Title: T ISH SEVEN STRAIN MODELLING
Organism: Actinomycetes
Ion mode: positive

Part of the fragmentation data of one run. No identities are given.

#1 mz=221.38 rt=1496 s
strong (>30%): 196.64 202.02 221.38
medium (5-30%): 73.58 83.00 87.40 196.56 196.72
weak (<5%): 54.01 61.94 87.11 95.06 129.24 183.40

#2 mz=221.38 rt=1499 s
strong (>30%): 196.64 202.02 221.38
medium (5-30%): 73.57 83.00 87.39 196.56 196.72
weak (<5%): 51.97 62.88 87.42 89.86 144.99 159.13 183.48 221.05

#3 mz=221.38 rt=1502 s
strong (>30%): 196.64 202.02 221.38
medium (5-30%): 73.58 83.00 87.39 196.56 196.59 196.62 196.66 196.69 196.72 201.94 202.00 202.10
weak (<5%): 73.57 78.00 87.37 89.54 128.93 129.15 150.97 161.68 175.19 183.48 196.74 202.04 219.00

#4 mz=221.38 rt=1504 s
strong (>30%): 196.64 202.02 221.39
medium (5-30%): 73.58 83.00 87.39 196.56 196.59 196.67 196.69 196.72 201.94 202.11
weak (<5%): 59.06 67.59 74.94 76.95 87.37 87.38 87.42 127.02 149.84 158.99 159.16 170.54 182.76 183.55 190.10

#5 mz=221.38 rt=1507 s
strong (>30%): 196.63 202.02 221.38
medium (5-30%): 73.57 73.57 82.99 87.39 196.55 196.58 196.68 196.71 201.94 202.11 221.36
weak (<5%): 68.97 75.99 85.08 87.37 87.42 98.57 124.98 130.06 141.54 147.68 171.98 183.48 199.95

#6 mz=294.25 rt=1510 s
strong (>30%): 196.63 202.03 221.36 294.30
medium (5-30%): 73.57 73.58 83.00 87.39 196.55 196.59 196.68 196.71 201.94 202.11
weak (<5%): 71.53 87.37 87.42 96.94 130.01 137.99 166.04 182.76 183.48 196.61 196.67 211.03 294.21

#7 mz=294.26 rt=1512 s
strong (>30%): 196.64 202.03 221.37 294.29
medium (5-30%): 73.57 73.57 87.39 196.55 196.59 196.68 196.72 201.94 202.11 294.26
weak (<5%): 78.28 82.99 87.37 87.42 105.49 135.17 147.66 163.00 196.51 201.86 219.18 255.19 273.58

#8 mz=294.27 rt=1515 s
strong (>30%): 196.63 202.02 221.37 294.26
medium (5-30%): 73.57 82.99 87.39 196.55 196.72
weak (<5%): 74.06 89.91 132.85 183.48 191.00 222.11 238.91 261.43

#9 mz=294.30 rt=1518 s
strong (>30%): 196.64 202.02 221.37 294.29
medium (5-30%): 73.57 82.99 87.40 196.56 196.72
weak (<5%): 137.86 182.75 183.48 184.33 245.08

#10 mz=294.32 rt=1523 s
strong (>30%): 196.64 202.02 221.35 294.31
medium (5-30%): 73.58 82.99 87.39 196.56 196.72 201.94
weak (<5%): 87.37 87.42 118.91 125.09 135.20 153.18 183.48 203.72 210.08 276.77 294.26

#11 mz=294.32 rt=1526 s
strong (>30%): 196.64 202.02 221.35 294.31
medium (5-30%): 73.58 83.00 87.40 196.56 196.72
weak (<5%): 74.24 115.04 127.01 183.41 187.91 249.69

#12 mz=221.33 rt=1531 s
strong (>30%): 202.02 221.34
medium (5-30%): 73.58 82.99 87.40 196.64 196.72 202.11
weak (<5%): 96.00 171.99 186.20

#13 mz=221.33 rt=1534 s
strong (>30%): 196.64 202.02 221.34
medium (5-30%): 73.59 87.39 196.56 196.72
weak (<5%): 81.18 82.99 85.25 88.07 95.07 129.84 157.95

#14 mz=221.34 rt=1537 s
strong (>30%): 196.63 202.02 221.35
medium (5-30%): 73.58 73.59 82.99 87.39 196.55 196.59 196.68 196.72 201.94 202.11
weak (<5%): 60.88 61.84 72.88 87.37 89.79 138.16 155.70 175.09 183.26 183.48 185.11

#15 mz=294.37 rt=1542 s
strong (>30%): 196.64 202.02 221.34 294.37
medium (5-30%): 73.59 87.39 196.56 196.72 202.11
weak (<5%): 82.99 92.94 109.97 147.68

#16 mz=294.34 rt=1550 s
strong (>30%): 196.64 202.02 221.36 294.34
medium (5-30%): 73.59 82.99 87.39 196.56 196.59 196.69 196.72 201.94 202.10
weak (<5%): 73.58 80.08 87.37 99.77 105.59 107.99 150.08 182.76 183.48 196.54 201.85 245.24 249.69 287.08 294.31

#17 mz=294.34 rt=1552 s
strong (>30%): 196.64 202.02 221.35 294.34
medium (5-30%): 82.99 87.40 196.56 196.72 201.94 202.10
weak (<5%): 73.58 86.65 109.51 142.97 182.42 183.48 242.11 289.97

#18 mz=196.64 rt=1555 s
strong (>30%): 55.34 73.59 196.56 196.64
medium (5-30%): 73.59 82.99 87.37 87.39 87.42 102.28 140.30 151.11 157.47 173.27 183.48 194.16 196.59 196.68 196.72 196.80

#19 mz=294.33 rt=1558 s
strong (>30%): 196.64 202.02 221.34 294.34
medium (5-30%): 73.59 82.99 87.40 196.56 196.72
weak (<5%): 77.09 79.89 91.92 104.13 183.48 197.23 218.75

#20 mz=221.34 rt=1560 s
strong (>30%): 196.64 202.02 221.35
medium (5-30%): 73.59 82.99 87.40 196.56 196.59 196.69 196.72 201.94 202.11
weak (<5%): 54.20 58.97 67.49 68.90 73.58 75.15 89.91 119.84 140.45 153.91 171.16 183.27 183.48 196.74 202.19

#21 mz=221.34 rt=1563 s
strong (>30%): 196.64 202.02 221.34
medium (5-30%): 73.58 82.99 87.39 196.56 196.71 202.10
weak (<5%): 62.04 89.91 132.16 157.82 162.64 183.47 205.19 207.99

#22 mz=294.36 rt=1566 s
strong (>30%): 196.64 202.02 221.35 294.33
medium (5-30%): 73.58 82.99 87.40 196.56 196.72 202.11
weak (<5%): 89.89 99.85 112.88 113.13 133.52 143.14 183.04 183.48 193.09 234.10

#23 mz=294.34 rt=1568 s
strong (>30%): 196.64 202.02 221.36 294.37
medium (5-30%): 73.59 87.40 196.56 196.59 196.69 196.72 201.94 202.11
weak (<5%): 82.99 87.37 110.99 120.15 124.12 126.92 174.68 183.48 196.67 202.05 202.15 203.97 221.31 221.39 236.77 294.42

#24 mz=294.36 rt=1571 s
strong (>30%): 196.64 202.02 221.36 294.34
medium (5-30%): 82.99 87.40 196.56 196.72 202.10
weak (<5%): 114.76 134.38 149.77 169.11 178.83 183.48

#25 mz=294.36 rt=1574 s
strong (>30%): 196.64 202.02 221.36 294.35
medium (5-30%): 73.59 82.99 196.56 196.72
weak (<5%): 73.90 87.40 113.37 128.91 135.91 151.13 183.48 289.08 294.42

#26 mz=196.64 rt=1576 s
strong (>30%): 55.34 73.59 196.64 196.72
medium (5-30%): 82.99 87.40 158.82 168.97 178.05 183.47 185.15 189.04 190.95 196.56

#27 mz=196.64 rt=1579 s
strong (>30%): 55.34 73.59 196.56 196.64 196.72
medium (5-30%): 73.07 75.59 82.99 87.40 126.20 184.98 185.76

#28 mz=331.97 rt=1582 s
strong (>30%): 196.64 202.02 221.37 294.34
medium (5-30%): 82.99 87.40 196.56 196.72 331.96
weak (<5%): 87.37 88.84 183.48 231.39 312.04

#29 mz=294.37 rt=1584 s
strong (>30%): 196.64 202.03 221.35 294.35
medium (5-30%): 73.59 82.99 87.40 196.56 196.72 201.94
weak (<5%): 104.93 109.13 109.93 168.32 182.83 183.48 206.40

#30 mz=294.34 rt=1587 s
strong (>30%): 196.64 202.03 221.34 294.33
medium (5-30%): 73.58 82.99 87.40 196.56 196.72
weak (<5%): 70.69 98.55 99.87 107.45 191.83 194.21 261.17

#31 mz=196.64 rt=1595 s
strong (>30%): 55.34 73.59 196.56 196.59 196.64 196.72
medium (5-30%): 72.10 73.58 82.99 87.40 87.42 89.92 93.32 116.75 138.00 183.49 196.51 196.55 196.62 196.69

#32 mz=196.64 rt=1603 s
strong (>30%): 55.34 73.59 196.56 196.64 196.72
medium (5-30%): 54.56 66.90 73.59 77.67 82.99 85.86 87.37 87.39 87.42 101.04 111.00 182.85 196.51 196.54 196.59 196.69

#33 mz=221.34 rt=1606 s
strong (>30%): 196.64 202.03 221.34
medium (5-30%): 73.59 82.99 87.40 196.56 196.72
weak (<5%): 56.98 60.03 61.07 110.88 162.15 166.21 182.92 183.50 221.39

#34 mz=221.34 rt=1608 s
strong (>30%): 196.64 202.03 221.33
medium (5-30%): 73.59 82.99 87.40 196.56 196.59 196.69 196.72 201.95 202.12
weak (<5%): 55.91 74.09 80.85 81.26 87.37 87.42 90.99 147.68 150.92 183.14 196.74 204.99 209.20 216.12 221.30 221.36

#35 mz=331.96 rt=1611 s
strong (>30%): 196.64 202.03 221.34 294.34
medium (5-30%): 82.99 87.40 196.55 196.56 196.59 196.69 196.72 201.95 202.12 331.96
weak (<5%): 81.92 87.37 87.42 91.35 98.55 111.93 133.16 168.06 196.67 196.74 221.39 262.43 309.18 312.04

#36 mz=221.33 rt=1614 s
strong (>30%): 196.64 202.03 221.33
medium (5-30%): 73.58 82.99 87.40 196.57 196.72
weak (<5%): 55.89 125.96 145.14 165.21 173.92 182.86 183.57

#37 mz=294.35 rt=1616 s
strong (>30%): 196.64 202.03 221.33 294.34
medium (5-30%): 73.59 82.99 87.40 196.56 196.59 196.72 201.95 202.11
weak (<5%): 78.87 82.81 87.37 87.42 89.48 89.93 121.96 135.01 183.51 196.55 196.69 221.29 242.64

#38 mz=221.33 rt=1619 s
strong (>30%): 196.64 202.03 221.34
medium (5-30%): 73.59 87.40 196.56 196.72 201.95
weak (<5%): 71.64 82.99 88.10 89.93 138.99 165.16 175.95 183.51 209.98

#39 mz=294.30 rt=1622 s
strong (>30%): 196.64 202.03 221.35 294.31
medium (5-30%): 73.58 82.99 87.40 196.56 196.72
weak (<5%): 74.01 147.68 153.81 183.52 221.31 226.22 256.05 277.26 290.29

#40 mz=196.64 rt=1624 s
strong (>30%): 55.34 73.59 196.56 196.64 196.72
medium (5-30%): 59.51 73.60 82.99 87.38 87.40 94.65 102.61 130.10 138.01 141.18 154.16 175.14 183.52 196.48 196.59 196.61 196.69

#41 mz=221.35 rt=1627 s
strong (>30%): 196.64 202.03 221.35
medium (5-30%): 73.59 82.99 87.40 196.56 196.72
weak (<5%): 61.04 73.57 152.16

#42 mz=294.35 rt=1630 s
strong (>30%): 196.64 202.03 221.34 294.35
medium (5-30%): 73.59 82.99 87.40 196.72 201.95
weak (<5%): 87.42 110.91 126.16 138.00 249.55 254.71 275.08

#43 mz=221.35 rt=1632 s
strong (>30%): 196.64 202.03 221.35
medium (5-30%): 73.59 82.99 87.40 196.56 196.72 202.12
weak (<5%): 55.99 71.90 78.94 89.91 91.91 159.90 182.81 183.10 183.53 196.51

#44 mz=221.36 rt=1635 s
strong (>30%): 196.64 202.03 221.36
medium (5-30%): 73.59 83.00 87.40 196.56 196.72
weak (<5%): 73.92 76.19 90.84 104.05 113.12 140.48 183.52

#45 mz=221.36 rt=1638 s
strong (>30%): 196.65 202.03 221.36
medium (5-30%): 73.59 83.00 87.40 196.57 196.73 201.95
weak (<5%): 52.03 72.02 89.28 91.89 142.91 143.66 182.87

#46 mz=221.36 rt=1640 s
strong (>30%): 196.65 202.03 221.36
medium (5-30%): 73.59 82.99 87.40 196.57 196.73 201.94
weak (<5%): 67.77 110.22 121.99 129.17 146.84 183.51

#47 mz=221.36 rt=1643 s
strong (>30%): 196.65 202.03 221.36
medium (5-30%): 73.58 83.00 87.40 196.73 201.94 202.11
weak (<5%): 78.11 90.06 114.06 134.09 182.84 183.08 183.43

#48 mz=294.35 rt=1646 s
strong (>30%): 196.65 202.02 221.36 294.34
medium (5-30%): 73.58 83.00 87.40 196.57 196.73
weak (<5%): 87.37 113.04 139.10 152.12 158.09 183.50 270.49

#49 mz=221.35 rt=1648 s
strong (>30%): 196.64 202.02 221.36
medium (5-30%): 73.59 83.00 87.40 196.56 196.59 196.69 196.72 201.94 202.11
weak (<5%): 67.99 69.68 70.02 85.91 87.37 87.42 105.24 125.22 126.88 178.88 182.77 182.84 196.54 221.40

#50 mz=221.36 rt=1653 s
strong (>30%): 196.64 202.03 221.36
medium (5-30%): 73.57 73.58 83.00 87.40 196.56 196.59 196.72 201.94 202.11
weak (<5%): 54.69 56.96 85.73 89.67 96.91 103.01 112.40 113.76 130.88 184.25 186.19 196.02 196.54 196.80 212.55 212.88

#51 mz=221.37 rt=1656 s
strong (>30%): 196.64 202.02 221.36
medium (5-30%): 73.58 82.99 87.40 196.56 196.72
weak (<5%): 53.14 59.90 128.06 148.94 162.68 185.92
